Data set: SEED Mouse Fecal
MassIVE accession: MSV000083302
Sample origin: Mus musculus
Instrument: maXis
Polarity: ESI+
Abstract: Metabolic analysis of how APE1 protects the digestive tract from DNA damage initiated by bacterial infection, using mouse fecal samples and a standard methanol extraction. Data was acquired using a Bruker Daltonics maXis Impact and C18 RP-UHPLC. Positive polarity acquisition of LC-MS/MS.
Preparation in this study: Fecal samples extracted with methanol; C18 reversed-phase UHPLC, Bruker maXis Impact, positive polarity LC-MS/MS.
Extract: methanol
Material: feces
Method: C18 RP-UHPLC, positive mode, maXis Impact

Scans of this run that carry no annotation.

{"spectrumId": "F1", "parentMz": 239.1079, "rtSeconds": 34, "peak_list": [[82.066,4],[84.082,10],[91.053,10],[92.061,3],[96.049,4],[111.043,5],[119.049,17],[121.100,4],[123.044,30],[123.079,7],[124.046,4],[129.105,4],[130.089,4],[131.001,4],[136.075,100],[147.044,13],[148.112,4],[149.105,4],[162.025,4],[165.056,26],[165.105,3],[175.120,5],[179.056,85],[180.042,5],[180.060,7],[182.075,5],[193.073,3],[224.090,24]]}

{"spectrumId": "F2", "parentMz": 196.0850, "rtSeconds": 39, "peak_list": [[79.056,4],[84.046,5],[84.081,12],[85.085,3],[98.060,5],[99.053,3],[105.070,4],[107.048,11],[108.044,5],[108.081,3],[110.059,3],[117.056,6],[124.050,5],[129.102,3],[133.091,3],[134.057,3],[135.042,16],[141.042,4],[150.092,6],[152.057,100],[153.062,20],[154.062,3],[164.055,3],[165.064,20],[168.098,5],[180.055,5],[181.059,64],[194.101,4]]}

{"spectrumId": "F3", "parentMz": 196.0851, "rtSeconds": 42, "peak_list": [[69.031,3],[80.051,3],[84.081,6],[91.055,8],[93.069,4],[103.054,4],[105.070,3],[107.048,10],[107.082,3],[108.044,10],[117.058,8],[120.083,6],[123.044,3],[123.079,6],[126.053,4],[130.062,3],[135.043,10],[136.040,3],[141.042,3],[150.091,9],[152.056,100],[153.064,20],[164.056,4],[165.065,19],[168.102,15],[180.052,6],[181.060,84],[182.062,5]]}

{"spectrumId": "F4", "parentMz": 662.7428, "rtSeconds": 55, "peak_list": [[97.030,7],[110.060,5],[126.055,41],[127.040,7],[138.057,11],[141.017,6],[144.066,33],[166.049,8],[168.064,18],[183.030,6],[184.058,5],[186.076,48],[187.078,9],[196.060,11],[204.086,62],[205.089,13],[214.070,9],[226.072,13],[229.110,4],[273.109,29],[291.120,100],[292.120,13],[293.119,4],[418.182,14],[436.193,31],[437.193,8],[622.029,37],[639.271,4]]}

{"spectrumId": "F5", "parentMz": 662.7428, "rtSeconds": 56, "peak_list": [[113.025,5],[126.055,30],[127.038,6],[138.055,19],[141.017,9],[144.066,27],[166.049,6],[168.066,8],[183.030,6],[184.063,6],[186.076,51],[196.059,15],[204.086,72],[205.089,9],[208.059,8],[214.070,9],[222.099,5],[226.071,8],[273.109,27],[274.111,5],[291.118,100],[292.120,17],[374.154,5],[418.184,11],[436.192,32],[437.201,8],[622.027,19],[639.270,5]]}

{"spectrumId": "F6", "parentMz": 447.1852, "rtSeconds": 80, "peak_list": [[72.081,4],[84.043,3],[86.098,4],[110.073,4],[156.077,4],[166.083,6],[173.124,3],[184.106,4],[187.104,5],[188.074,5],[209.049,4],[299.112,10],[300.114,5],[317.119,11],[338.194,3],[429.176,11],[447.182,100]]}

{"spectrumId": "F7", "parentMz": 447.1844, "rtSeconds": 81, "peak_list": [[86.095,5],[144.082,3],[146.054,4],[147.111,3],[157.098,3],[159.091,3],[169.098,5],[173.128,5],[188.070,12],[189.035,3],[201.071,5],[205.096,5],[299.111,13],[317.121,24],[318.125,6],[429.167,14],[430.188,4],[447.185,100]]}

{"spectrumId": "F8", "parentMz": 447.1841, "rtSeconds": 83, "peak_list": [[86.097,4],[112.087,3],[129.101,4],[186.086,5],[188.072,9],[201.125,5],[205.096,3],[299.115,3],[317.121,28],[318.123,6],[404.190,4],[429.168,7],[447.183,100]]}

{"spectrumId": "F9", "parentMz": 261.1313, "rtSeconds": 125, "peak_list": [[70.065,4],[84.081,9],[86.099,5],[109.063,7],[123.080,6],[129.099,5],[142.064,11],[145.072,5],[161.099,4],[170.060,100],[171.062,8],[188.070,22],[189.071,5],[261.129,14]]}

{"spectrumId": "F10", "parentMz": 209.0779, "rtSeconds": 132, "peak_list": [[86.097,2],[92.048,2],[107.047,3],[116.049,17],[124.048,2],[134.060,16],[138.054,2],[144.043,31],[145.047,2],[148.039,6],[149.057,2],[154.073,3],[162.055,100],[163.059,15]]}

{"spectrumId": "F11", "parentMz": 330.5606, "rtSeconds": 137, "peak_list": [[84.081,8],[116.049,2],[130.085,6],[134.060,4],[144.045,10],[162.055,100],[163.059,5],[164.069,3],[184.008,5],[192.034,2],[200.004,8],[202.018,10],[208.060,18],[209.063,2],[210.044,2],[218.013,5],[220.028,12],[236.024,9],[238.039,10],[246.007,29],[247.010,3],[254.033,6],[256.049,4],[264.018,20],[265.020,4],[268.190,12],[282.028,23],[300.041,9]]}

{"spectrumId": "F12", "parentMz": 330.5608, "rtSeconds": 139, "peak_list": [[84.081,7],[130.086,6],[134.062,2],[144.044,5],[162.055,100],[163.058,10],[174.023,3],[184.008,2],[192.033,3],[200.001,5],[202.018,15],[206.012,3],[208.060,16],[210.043,2],[218.013,4],[220.028,12],[224.023,3],[236.025,4],[238.038,7],[246.007,19],[254.033,5],[256.049,3],[264.018,23],[265.023,3],[268.190,11],[282.029,23],[283.033,2],[300.039,2]]}

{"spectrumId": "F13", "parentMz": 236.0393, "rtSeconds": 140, "peak_list": [[104.049,5],[107.049,7],[116.050,11],[119.049,4],[120.081,9],[134.059,12],[144.044,15],[145.045,3],[146.060,8],[148.041,6],[162.055,100],[163.058,10],[164.072,9],[172.013,5],[174.023,6],[184.008,11],[187.979,6],[192.034,4],[193.037,4],[201.003,3],[202.018,17],[206.011,3],[208.027,6],[210.048,7],[218.017,7],[219.976,4],[220.027,8],[233.984,8]]}

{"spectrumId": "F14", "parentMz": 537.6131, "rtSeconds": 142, "peak_list": [[129.103,3],[162.055,100],[163.058,10],[190.050,33],[191.051,3],[208.060,69],[209.064,12],[213.085,2],[231.098,2],[236.037,4],[246.007,28],[247.013,2],[256.051,2],[264.018,26],[265.025,4],[282.028,38],[283.032,4],[300.035,5],[314.083,3],[329.156,7],[331.174,4],[332.095,7],[435.058,2],[453.061,65],[454.066,15],[455.067,6],[471.072,18],[472.075,4]]}

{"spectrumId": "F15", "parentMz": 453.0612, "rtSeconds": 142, "peak_list": [[84.080,5],[110.071,10],[129.102,5],[156.079,8],[162.055,76],[163.055,7],[174.024,6],[190.054,5],[202.018,22],[206.013,7],[208.061,9],[210.044,5],[220.028,20],[228.055,6],[230.038,6],[238.039,17],[243.121,7],[244.136,5],[246.008,75],[247.009,13],[247.108,5],[256.053,10],[264.018,100],[282.028,93],[283.033,15],[300.042,18],[306.180,6],[453.059,19]]}

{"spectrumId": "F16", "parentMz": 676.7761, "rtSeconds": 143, "peak_list": [[99.044,7],[101.060,18],[109.029,6],[111.045,5],[127.039,17],[138.054,8],[139.039,7],[141.054,10],[159.065,26],[162.056,5],[178.071,4],[182.045,4],[186.075,5],[204.087,6],[208.060,5],[378.030,6],[397.048,5],[399.063,4],[418.217,6],[423.030,8],[462.209,13],[466.238,8],[469.034,28],[470.033,6],[621.296,9],[665.287,100],[666.291,35],[667.291,8]]}

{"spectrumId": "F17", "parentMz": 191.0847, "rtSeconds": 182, "peak_list": [[91.053,5],[101.042,1],[102.039,1],[103.022,2],[107.047,2],[117.058,1],[118.064,7],[123.081,1],[128.049,100],[129.050,16],[132.044,4],[135.043,1],[146.060,87],[147.063,10],[164.072,2]]}

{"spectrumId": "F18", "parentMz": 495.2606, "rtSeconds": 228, "peak_list": [[86.096,6],[110.071,5],[116.070,3],[120.044,47],[120.080,5],[129.102,6],[130.065,3],[144.102,15],[147.116,9],[162.094,3],[165.128,5],[180.103,5],[193.121,5],[205.134,100],[206.082,12],[206.136,15],[211.134,17],[229.144,23],[230.147,3],[233.129,7],[246.115,4],[269.137,4],[273.123,8],[398.208,5],[416.223,4],[493.238,3],[493.280,5],[495.259,38]]}

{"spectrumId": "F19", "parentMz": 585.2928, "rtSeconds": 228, "peak_list": [[86.097,3],[116.071,5],[120.080,11],[122.060,6],[126.055,2],[129.102,3],[136.074,4],[138.055,16],[166.050,100],[167.053,10],[170.118,4],[182.081,8],[251.141,5],[263.137,3],[269.137,4],[277.157,3],[279.130,3],[295.165,23],[296.168,6],[323.160,3],[337.164,6],[339.131,3],[339.181,3],[341.159,4],[341.195,3],[541.268,7],[583.378,3],[585.292,33]]}

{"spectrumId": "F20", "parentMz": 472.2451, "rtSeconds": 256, "peak_list": [[120.080,2],[124.076,6],[168.066,9],[180.102,100],[181.104,11],[211.063,2],[229.075,2],[235.099,3],[237.079,2],[247.085,2],[253.111,3],[269.109,3],[271.123,2],[273.103,3],[287.115,2],[303.171,10],[304.174,2],[333.175,10],[347.160,16],[348.162,5],[351.185,17],[352.190,3],[369.196,11],[370.196,2],[387.205,2],[405.243,2],[433.154,7],[451.166,5]]}

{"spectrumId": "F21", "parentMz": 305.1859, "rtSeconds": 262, "peak_list": [[67.054,2],[79.054,2],[91.053,2],[105.070,2],[107.085,2],[119.087,2],[120.080,8],[121.091,6],[122.060,3],[122.095,3],[123.067,4],[128.016,3],[131.084,3],[136.075,4],[138.092,4],[145.101,2],[147.119,3],[149.097,2],[151.110,2],[162.090,5],[174.093,2],[179.131,8],[180.102,100],[181.105,10],[182.117,3],[262.218,9],[290.211,40],[291.214,5]]}

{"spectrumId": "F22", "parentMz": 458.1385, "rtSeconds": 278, "peak_list": [[84.080,4],[91.053,3],[95.086,2],[116.071,6],[123.042,4],[125.096,2],[137.059,3],[145.101,4],[147.117,4],[149.096,2],[183.062,3],[211.064,2],[228.048,100],[229.051,15],[230.046,6],[256.042,41],[257.046,8],[258.037,3],[274.052,4],[297.068,5],[315.080,38],[316.082,4],[333.172,6],[335.190,5],[343.075,3],[351.181,7],[353.202,3],[371.214,3]]}

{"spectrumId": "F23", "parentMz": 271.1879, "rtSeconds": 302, "peak_list": [[81.071,13],[92.058,7],[95.089,9],[97.060,7],[109.100,9],[111.079,6],[119.086,6],[121.101,14],[123.080,11],[123.118,6],[131.085,8],[133.102,13],[137.097,8],[159.118,9],[161.092,8],[161.131,6],[191.109,6],[205.120,7],[271.188,100]]}

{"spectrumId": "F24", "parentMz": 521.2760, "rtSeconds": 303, "peak_list": [[86.097,2],[130.065,3],[132.080,2],[144.080,3],[158.083,3],[167.116,2],[169.075,1],[169.135,3],[171.091,4],[181.096,2],[197.108,6],[197.128,9],[198.113,2],[199.087,4],[200.143,6],[215.118,10],[227.154,6],[243.113,2],[279.171,4],[284.175,2],[328.203,9],[329.204,2],[335.187,1],[447.293,66],[448.296,15],[449.299,2],[450.300,1],[519.313,100]]}

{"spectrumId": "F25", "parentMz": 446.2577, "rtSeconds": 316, "peak_list": [[97.066,47],[105.071,57],[107.084,59],[109.102,90],[111.080,51],[121.101,99],[123.041,56],[123.080,63],[125.096,51],[135.081,62],[135.116,82],[140.106,82],[145.102,49],[147.117,52],[151.073,94],[151.113,47],[153.094,48],[157.101,91],[159.116,88],[161.131,100],[173.131,86],[187.150,54],[189.162,47],[237.161,53],[255.208,67],[271.205,67],[289.217,47],[339.180,46]]}

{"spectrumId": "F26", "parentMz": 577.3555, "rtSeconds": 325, "peak_list": [[97.063,1],[123.042,1],[123.080,1],[131.070,1],[135.081,1],[137.097,1],[139.077,1],[157.090,1],[159.117,1],[163.112,1],[171.098,1],[181.086,1],[197.075,1],[209.080,1],[215.142,1],[225.108,1],[235.136,1],[255.119,1],[331.209,1],[353.231,1],[447.291,1],[501.280,1],[505.335,40],[506.339,9],[507.344,2],[574.419,1],[575.317,2],[577.355,100]]}

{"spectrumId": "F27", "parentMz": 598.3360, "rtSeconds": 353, "peak_list": [[144.045,1],[145.101,2],[147.117,1],[159.116,2],[162.054,100],[163.058,10],[173.131,1],[190.049,46],[191.053,6],[199.147,2],[208.060,71],[209.063,9],[213.163,2],[227.142,1],[227.177,1],[245.153,3],[247.168,2],[259.168,1],[273.183,1],[319.243,1],[337.250,2],[355.263,42],[356.265,11],[357.267,1]]}

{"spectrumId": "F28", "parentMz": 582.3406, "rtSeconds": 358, "peak_list": [[128.049,4],[135.116,1],[146.059,100],[147.062,11],[159.115,1],[161.132,2],[162.054,12],[163.058,2],[174.054,58],[175.057,4],[190.049,7],[192.065,60],[193.069,6],[208.059,7],[337.250,3],[355.262,6],[356.268,2],[357.281,1],[373.272,1],[579.354,1],[580.342,1]]}

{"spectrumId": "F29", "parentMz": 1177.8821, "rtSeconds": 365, "peak_list": [[195.137,1],[215.179,1],[243.210,1],[321.257,1],[339.268,9],[340.271,2],[355.262,1],[357.278,100],[357.815,1],[358.281,37],[359.284,5],[373.273,2],[375.288,25],[376.292,7],[393.299,3],[767.580,4],[768.583,2],[783.574,1],[785.590,20],[786.594,11],[787.597,3]]}

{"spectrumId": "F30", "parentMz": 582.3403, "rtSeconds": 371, "peak_list": [[128.049,3],[145.100,2],[146.059,100],[147.063,10],[147.117,2],[159.117,2],[161.131,2],[174.054,67],[175.057,8],[185.131,1],[192.065,86],[193.068,10],[199.148,2],[209.131,1],[213.163,2],[227.142,2],[227.178,1],[245.152,5],[247.168,2],[254.202,1],[273.183,2],[319.241,2],[337.250,3],[338.255,1],[355.262,65],[356.265,18],[357.268,3],[373.273,1]]}

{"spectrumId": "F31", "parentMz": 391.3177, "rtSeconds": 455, "peak_list": [[69.070,3],[81.068,5],[83.086,4],[97.103,3],[99.043,3],[109.100,4],[111.079,3],[113.058,4],[121.100,3],[123.043,100],[123.077,8],[124.047,7],[133.103,3],[135.117,4],[137.059,13],[149.022,3],[149.059,23],[150.061,3],[151.075,3],[163.074,34],[165.091,4],[177.089,4],[191.106,5],[277.139,3],[331.263,4],[333.278,12],[389.271,3],[391.313,14]]}

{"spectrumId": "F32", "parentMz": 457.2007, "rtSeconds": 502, "peak_list": [[109.062,7],[109.100,7],[121.062,7],[123.041,33],[123.079,10],[133.099,6],[137.057,13],[139.070,7],[151.074,5],[153.090,6],[179.066,6],[179.103,9],[181.082,16],[183.057,5],[197.077,14],[209.076,16],[223.091,6],[235.123,6],[237.106,6],[239.088,6],[251.124,6],[255.119,12],[269.134,5],[285.129,6],[325.163,6],[329.155,6],[455.230,5],[455.331,100]]}

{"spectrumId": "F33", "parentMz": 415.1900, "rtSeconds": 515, "peak_list": [[97.065,11],[113.057,5],[119.083,10],[121.099,5],[123.041,24],[123.079,12],[123.117,6],[137.056,11],[139.073,8],[149.096,5],[149.130,5],[151.074,100],[151.145,4],[165.053,6],[169.087,4],[177.090,8],[179.064,8],[181.084,6],[183.059,7],[191.107,10],[192.107,5],[205.122,10],[209.077,12],[223.092,5],[235.098,4],[267.121,6],[283.110,6],[291.156,7]]}

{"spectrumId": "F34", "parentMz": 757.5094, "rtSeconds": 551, "peak_list": [[89.059,2],[117.090,2],[123.040,4],[123.079,2],[133.084,4],[137.055,3],[147.099,2],[175.131,2],[181.082,3],[186.121,2],[193.082,2],[197.076,3],[207.096,1],[209.077,2],[211.091,2],[233.171,2],[255.119,2],[267.115,2],[271.110,2],[311.142,2],[329.155,2],[389.241,2],[399.197,2],[447.291,3],[505.328,2],[563.366,3],[755.368,2],[757.510,100]]}

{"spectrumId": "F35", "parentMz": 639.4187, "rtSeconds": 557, "peak_list": [[117.089,5],[123.040,13],[123.078,7],[123.115,5],[137.056,14],[153.051,5],[165.087,10],[179.104,7],[181.081,8],[193.083,8],[197.077,10],[209.077,7],[223.091,9],[237.106,9],[253.136,6],[255.119,14],[265.100,5],[271.112,11],[279.156,7],[285.128,5],[295.147,5],[307.147,5],[323.142,9],[329.153,11],[339.138,6],[341.155,7],[369.181,6],[639.415,100]]}

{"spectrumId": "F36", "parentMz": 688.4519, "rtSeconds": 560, "peak_list": [[99.079,4],[117.090,4],[123.040,15],[133.084,6],[137.057,9],[181.083,10],[183.061,6],[193.082,6],[195.097,6],[197.075,10],[209.077,5],[221.111,4],[223.091,5],[237.110,5],[249.109,4],[253.103,6],[255.117,7],[267.116,3],[271.111,4],[295.146,5],[323.144,3],[325.158,4],[329.154,16],[385.174,4],[387.193,4],[403.193,3],[685.437,4],[688.446,100]]}

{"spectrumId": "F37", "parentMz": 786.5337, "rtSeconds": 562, "peak_list": [[89.058,3],[99.079,2],[117.089,2],[123.040,3],[133.084,4],[137.054,2],[175.131,2],[177.112,2],[181.082,2],[191.124,2],[193.081,2],[195.096,2],[197.077,3],[209.074,2],[223.093,2],[237.105,2],[271.112,2],[385.178,2],[389.243,2],[403.190,2],[415.187,2],[423.227,1],[447.285,2],[783.531,3],[783.862,4],[784.191,3],[784.535,2],[786.531,100]]}

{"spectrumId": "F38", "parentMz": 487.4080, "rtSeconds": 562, "peak_list": [[95.085,3],[99.042,5],[123.040,24],[125.059,3],[135.116,5],[137.058,4],[137.130,4],[139.076,8],[167.072,4],[179.106,3],[181.081,6],[183.062,5],[193.082,4],[195.097,6],[197.076,11],[209.076,11],[221.110,4],[222.117,3],[223.092,7],[235.128,4],[237.107,3],[255.116,7],[267.120,4],[297.126,3],[431.344,3],[485.263,6],[485.387,15],[487.407,100]]}

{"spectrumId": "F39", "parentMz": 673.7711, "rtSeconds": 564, "peak_list": [[123.040,13],[137.056,10],[181.081,8],[183.058,4],[193.081,4],[195.097,7],[197.075,8],[209.079,4],[211.090,3],[223.090,4],[253.100,6],[255.118,8],[279.120,4],[311.141,4],[313.158,3],[325.154,4],[329.153,9],[341.155,5],[343.167,3],[357.147,4],[367.167,3],[369.185,4],[385.179,5],[445.354,3],[447.287,5],[671.389,3],[671.513,6],[673.769,100]]}

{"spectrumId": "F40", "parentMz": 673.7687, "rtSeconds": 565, "peak_list": [[123.039,14],[137.056,7],[165.089,3],[179.064,6],[181.079,8],[193.081,8],[195.096,5],[197.075,9],[209.075,5],[211.090,3],[235.125,4],[237.105,6],[251.119,6],[255.116,6],[267.113,4],[271.113,4],[295.154,3],[311.141,4],[313.154,6],[329.148,9],[341.150,4],[351.173,3],[369.182,4],[387.193,4],[389.249,3],[447.282,4],[671.507,8],[673.765,100]]}

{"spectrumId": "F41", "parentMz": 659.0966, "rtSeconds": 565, "peak_list": [[99.078,3],[123.039,7],[123.078,3],[133.084,3],[137.054,8],[175.130,3],[179.066,4],[181.081,7],[193.079,3],[195.096,3],[197.074,7],[207.094,3],[209.073,6],[211.091,3],[221.109,3],[223.089,3],[235.126,3],[253.101,4],[255.115,7],[267.108,3],[311.138,3],[329.150,9],[341.148,6],[345.144,3],[601.467,3],[657.467,4],[657.515,5],[659.090,100]]}

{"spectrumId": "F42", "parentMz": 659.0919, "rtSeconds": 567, "peak_list": [[117.091,4],[123.040,12],[123.077,7],[133.082,3],[137.054,9],[179.063,5],[181.079,8],[183.059,4],[193.079,4],[195.095,5],[197.074,7],[209.074,5],[211.090,5],[223.092,5],[237.105,4],[251.121,3],[255.114,8],[295.148,6],[313.155,3],[325.155,4],[329.150,9],[341.149,3],[369.180,4],[385.172,3],[447.287,3],[657.376,3],[657.489,9],[659.089,100]]}

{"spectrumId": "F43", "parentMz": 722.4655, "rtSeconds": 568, "peak_list": [[89.058,2],[99.080,3],[115.072,2],[117.089,3],[123.039,10],[123.079,3],[133.083,5],[137.055,4],[157.120,3],[181.080,4],[193.079,4],[197.074,5],[209.074,3],[223.088,3],[237.106,3],[255.113,4],[267.116,2],[311.139,3],[329.147,4],[367.164,2],[381.182,2],[385.174,3],[387.192,2],[399.192,2],[403.186,4],[719.541,2],[719.577,2],[722.461,100]]}

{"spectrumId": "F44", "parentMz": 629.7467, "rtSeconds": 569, "peak_list": [[117.087,6],[121.059,7],[123.039,16],[133.083,4],[137.055,8],[179.103,5],[181.080,10],[193.079,5],[195.095,5],[197.075,7],[209.074,7],[211.090,5],[223.089,4],[237.105,6],[253.099,8],[255.117,7],[295.145,4],[309.125,4],[311.143,5],[313.159,7],[323.140,6],[325.154,8],[329.151,15],[341.147,6],[627.485,5],[627.888,9],[628.145,11],[629.739,100]]}

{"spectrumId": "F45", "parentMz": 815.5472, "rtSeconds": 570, "peak_list": [[87.043,1],[89.057,1],[115.074,1],[117.089,2],[123.040,2],[133.085,2],[137.055,1],[147.100,1],[157.118,1],[175.130,1],[177.110,1],[181.082,1],[186.120,1],[197.076,1],[209.074,1],[255.116,1],[331.204,1],[389.243,2],[415.189,1],[447.287,3],[448.287,1],[505.326,2],[563.369,1],[621.411,1],[679.448,2],[737.484,1],[795.526,1],[815.545,100]]}

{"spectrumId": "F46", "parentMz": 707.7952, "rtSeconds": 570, "peak_list": [[99.079,2],[115.073,3],[123.040,8],[133.085,4],[137.055,3],[153.051,3],[175.127,2],[177.111,3],[181.080,5],[193.079,2],[195.096,4],[197.076,5],[209.073,4],[211.089,4],[223.087,3],[237.106,4],[251.118,3],[253.102,2],[255.118,4],[267.117,3],[269.135,3],[295.147,3],[329.151,6],[341.154,3],[385.173,3],[403.192,3],[705.354,3],[707.791,100]]}

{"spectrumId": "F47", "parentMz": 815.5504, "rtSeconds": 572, "peak_list": [[89.059,2],[99.080,1],[117.089,2],[123.040,3],[133.083,1],[137.055,1],[147.099,1],[175.131,1],[177.109,1],[181.081,1],[195.096,1],[209.074,1],[233.170,1],[237.109,1],[251.121,1],[255.120,1],[267.117,1],[331.206,1],[389.249,1],[447.286,2],[505.327,2],[563.373,2],[621.416,1],[679.459,1],[795.534,1],[813.395,1],[813.521,1],[815.550,100]]}

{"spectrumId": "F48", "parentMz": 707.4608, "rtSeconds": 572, "peak_list": [[115.076,4],[117.090,4],[123.040,10],[123.115,3],[133.085,4],[137.055,4],[144.075,3],[177.112,3],[181.081,7],[193.083,3],[195.097,4],[197.077,7],[209.078,3],[211.090,4],[223.092,3],[235.127,3],[237.105,4],[255.118,4],[271.114,3],[325.157,3],[329.154,7],[341.151,3],[387.190,3],[403.186,4],[705.357,3],[705.464,4],[705.551,3],[707.460,100]]}

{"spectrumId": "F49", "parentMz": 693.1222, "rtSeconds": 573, "peak_list": [[89.059,3],[115.074,2],[117.089,4],[123.040,6],[137.055,6],[157.120,3],[175.132,2],[179.103,2],[181.081,3],[183.061,3],[193.080,4],[195.096,3],[197.074,5],[209.076,3],[211.092,4],[237.108,4],[251.123,4],[255.117,6],[267.119,3],[295.150,2],[329.152,4],[369.187,2],[385.177,3],[387.190,2],[389.246,3],[689.528,3],[691.450,3],[693.118,100]]}

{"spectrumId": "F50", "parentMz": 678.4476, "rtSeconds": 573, "peak_list": [[117.091,5],[123.040,11],[123.079,3],[133.083,3],[137.055,4],[153.049,3],[179.066,3],[181.081,4],[193.082,4],[195.097,5],[197.074,8],[209.077,4],[211.092,3],[221.112,3],[223.095,3],[235.128,4],[237.108,4],[251.124,3],[255.116,6],[325.159,3],[329.152,7],[369.180,3],[675.430,3],[675.524,4],[675.677,6],[675.929,6],[676.424,3],[678.444,100]]}

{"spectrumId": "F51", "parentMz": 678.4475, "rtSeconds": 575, "peak_list": [[89.058,2],[99.079,2],[117.089,2],[123.040,4],[123.079,3],[123.115,2],[137.055,3],[179.103,2],[181.082,3],[193.083,3],[197.078,5],[209.073,3],[211.090,2],[223.091,2],[237.108,3],[253.098,2],[255.120,2],[295.147,2],[329.156,3],[341.153,2],[369.185,2],[675.426,4],[675.504,2],[675.683,2],[675.930,2],[676.177,2],[676.500,2],[678.442,100]]}
